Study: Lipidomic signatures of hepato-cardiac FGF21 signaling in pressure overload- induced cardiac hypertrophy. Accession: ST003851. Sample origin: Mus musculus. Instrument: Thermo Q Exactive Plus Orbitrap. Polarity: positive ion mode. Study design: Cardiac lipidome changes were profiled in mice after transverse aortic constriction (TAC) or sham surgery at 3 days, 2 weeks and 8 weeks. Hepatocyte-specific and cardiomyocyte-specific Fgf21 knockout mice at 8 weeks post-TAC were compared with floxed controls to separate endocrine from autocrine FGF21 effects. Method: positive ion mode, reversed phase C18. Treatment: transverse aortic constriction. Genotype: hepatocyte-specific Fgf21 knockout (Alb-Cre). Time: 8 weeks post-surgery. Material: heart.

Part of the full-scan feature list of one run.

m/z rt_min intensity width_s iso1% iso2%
204.1578 7.28 4.4e6 105 - -
265.2023 7.28 4.2e6 80 - -
221.1762 7.28 2.2e6 105 - -
889.6445 7.28 1.5e6 12 71 -
244.1809 7.28 1.3e6 105 - -
263.1754 7.28 1.1e6 105 - -
236.1759 7.32 2.7e7 80 - -
292.2495 7.32 1.1e7 80 - -
237.1599 7.32 1.0e7 105 - -
256.2019 7.32 8.7e6 103 - -
186.1490 7.32 7.1e6 105 - -
251.1866 7.32 5.2e6 105 - -
306.2652 7.32 4.8e6 80 - -
238.1550 7.32 3.2e6 105 - -
253.2023 7.32 2.3e6 78 - -
185.1286 7.32 2.2e6 103 - -
279.2179 7.32 2.2e6 105 - -
239.1866 7.32 2.0e6 80 - -
796.5267 7.32 1.9e6 13 43 -
220.1810 7.32 1.9e6 105 - -
253.1659 7.32 1.8e6 65 - -
279.2067 7.32 1.6e6 80 - -
275.2231 7.32 1.6e6 78 - -
230.1653 7.32 1.6e6 107 - -
255.1703 7.32 1.5e6 105 - -
207.1857 7.32 1.4e6 80 - -
306.2176 7.32 1.2e6 61 - -
178.1228 7.32 1.2e6 105 - -
227.1866 7.32 1.2e6 103 - -
804.5553 7.32 1.1e6 11 - -
226.1551 7.32 1.1e6 67 - -
270.2176 7.35 4.8e6 80 - -
264.2071 7.35 2.9e6 78 16 -
822.6024 7.35 2.1e6 13 52 -
267.2543 7.35 1.7e6 78 - -
166.1341 7.35 1.4e6 80 - -
229.1741 7.35 1.4e6 59 - -
257.1860 7.35 1.4e6 78 - -
281.2335 7.35 1.2e6 105 - -
254.2226 7.35 1.2e6 80 - -
186.1239 7.38 1.3e6 44 - -
750.5451 7.41 9.0e6 9 46 11
235.1918 7.44 2.3e6 15 - -
222.1965 7.44 1.8e6 105 - -
243.1704 7.44 1.7e6 80 - -
255.2179 7.44 1.7e6 80 - -
280.2132 7.44 1.1e6 82 - -
222.1602 7.47 3.1e7 105 15 -
742.5759 7.47 8.1e6 15 44 12
179.1181 7.47 6.0e6 105 - -
768.5917 7.47 5.0e6 17 48 13
766.5398 7.50 7.5e6 15 48 -
250.1915 7.50 7.3e6 80 - -
217.1701 7.50 7.1e6 80 - -
276.2071 7.50 4.8e6 80 - -
237.1790 7.50 3.8e6 80 - -
284.2332 7.50 2.9e6 78 16 -
185.1650 7.50 2.7e6 105 - -
252.1707 7.50 1.8e6 105 - -
229.1549 7.50 1.4e6 78 - -
215.1392 7.50 1.4e6 105 - -
177.1237 7.50 1.4e6 65 - -
280.2020 7.50 1.3e6 78 - -
164.1185 7.50 1.2e6 105 - -
277.2023 7.53 4.4e6 80 - -
235.1918 7.53 2.3e6 10 - -
190.1342 7.53 2.1e6 59 - -
283.2492 7.53 1.8e6 80 - -
308.2332 7.53 1.2e6 78 - -
794.6074 7.57 1.2e7 8 48 12
772.5866 7.57 1.0e7 10 46 11
804.5917 7.57 3.3e6 10 46 -
776.5616 7.57 2.5e6 8 46 -
724.5290 7.63 2.4e7 10 41 11
810.6030 7.63 9.9e6 10 46 13
834.5963 7.66 2.2e9 12 49 10
184.0735 7.66 3.9e7 14 6 -
208.7742 7.66 1.3e6 8 - -
731.6079 7.73 5.2e7 12 42 10
750.5442 7.76 2.9e7 10 44 11
744.5911 7.76 8.1e6 14 49 13
754.5389 7.76 2.7e6 10 47 -
860.6159 7.80 6.0e6 10 54 14
762.5440 7.80 2.9e6 12 46 -
734.5713 7.83 2.4e8 12 45 11
790.7743 7.83 6.4e6 12 78 23
789.7684 7.83 3.9e6 12 - -
1468.1331 7.86 1.8e6 10 110 42
788.7621 7.86 1.1e6 12 - -
756.5527 7.90 1.1e6 12 - -
235.1918 7.93 2.2e6 21 - -
770.6073 7.93 1.6e6 13 43 -
776.5598 7.96 4.4e6 11 46 -
252.1231 7.96 1.5e6 31 - -
700.5290 8.02 9.8e6 9 41 8
757.6247 8.05 1.3e7 14 40 10
782.5682 8.05 2.6e6 15 47 -
760.5852 8.12 3.9e8 17 47 12
752.5615 8.12 2.2e6 12 46 -
762.5461 8.15 1.2e7 10 48 12
